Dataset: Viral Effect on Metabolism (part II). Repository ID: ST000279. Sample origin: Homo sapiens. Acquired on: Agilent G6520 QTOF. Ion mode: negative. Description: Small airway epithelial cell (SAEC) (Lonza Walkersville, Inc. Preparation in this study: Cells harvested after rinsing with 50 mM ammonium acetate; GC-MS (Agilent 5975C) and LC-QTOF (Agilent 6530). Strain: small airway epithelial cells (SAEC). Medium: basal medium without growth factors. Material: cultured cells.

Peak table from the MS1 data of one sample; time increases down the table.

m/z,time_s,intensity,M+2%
273.021,729,2.7e3,-
557.329,729,2.1e3,-
431.177,729,2.0e3,-
403.197,729,1.7e3,-
465.332,730,3.1e3,-
583.355,730,2.9e3,-
151.029,731,3.7e3,-
663.366,731,3.3e3,-
497.279,731,3.1e3,-
490.289,731,3.0e3,-
345.091,731,2.7e3,-
499.280,731,2.6e3,-
210.916,731,2.5e3,-
377.193,731,2.0e3,-
565.312,731,1.9e3,-
358.230,731,1.8e3,-
351.094,731,1.7e3,-
470.257,732,5.3e3,-
289.083,732,3.5e3,-
297.204,732,3.4e3,-
262.076,732,2.9e3,-
377.188,732,2.1e3,-
556.326,732,2.0e3,-
565.317,732,1.9e3,-
527.286,732,1.9e3,-
441.289,732,1.8e3,-
397.158,733,2.1e3,-
504.287,733,2.0e3,-
347.271,733,1.9e3,-
530.302,734,3.3e3,-
543.302,734,2.5e3,-
165.037,734,2.4e3,-
625.395,734,2.3e3,-
415.275,734,2.2e3,-
532.303,734,2.1e3,-
555.306,734,2.1e3,-
517.287,735,4.7e3,-
460.301,735,3.8e3,-
381.202,735,1.8e3,-
392.243,735,1.8e3,-
488.282,736,5.3e3,-
462.284,736,2.6e3,-
156.953,736,2.5e3,-
468.274,736,2.4e3,-
624.404,736,2.2e3,-
483.333,736,2.0e3,-
664.362,736,1.8e3,-
331.249,736,1.8e3,-
309.090,736,1.7e3,-
174.957,737,3.6e3,-
423.322,737,3.5e3,-
474.259,737,3.0e3,-
486.257,737,2.4e3,-
467.306,737,1.9e3,-
498.275,737,1.8e3,-
564.340,737,1.8e3,-
504.281,738,2.2e3,-
477.312,738,2.1e3,-
299.008,738,2.0e3,-
485.284,738,1.9e3,-
295.187,739,2.7e3,-
501.273,739,2.6e3,-
165.039,739,2.6e3,-
519.291,739,2.1e3,-
531.291,740,3.6e3,-
337.220,740,2.0e3,-
317.104,740,1.8e3,-
254.960,741,4.3e3,-
196.995,741,3.4e3,-
132.999,741,3.1e3,-
271.027,741,2.2e3,-
565.321,741,1.8e3,-
235.110,741,1.8e3,-
637.351,742,3.1e3,-
537.334,742,2.9e3,-
474.266,742,2.8e3,-
556.321,742,2.1e3,-
468.273,743,2.5e3,-
178.985,743,2.1e3,-
485.293,743,2.1e3,-
286.048,743,2.0e3,-
688.388,743,2.0e3,-
592.325,743,1.8e3,-
476.328,744,3.9e3,-
325.197,744,3.4e3,-
505.280,744,3.2e3,-
132.014,744,3.1e3,-
388.136,744,2.8e3,-
490.290,744,2.8e3,-
468.281,744,2.4e3,-
311.187,744,2.4e3,-
344.988,744,2.3e3,-
287.102,744,2.0e3,-
361.189,744,1.9e3,-
333.262,745,2.9e3,-
232.925,745,2.9e3,-
462.278,745,2.7e3,-
339.202,745,2.2e3,-
165.034,745,2.1e3,-
538.326,745,2.0e3,-
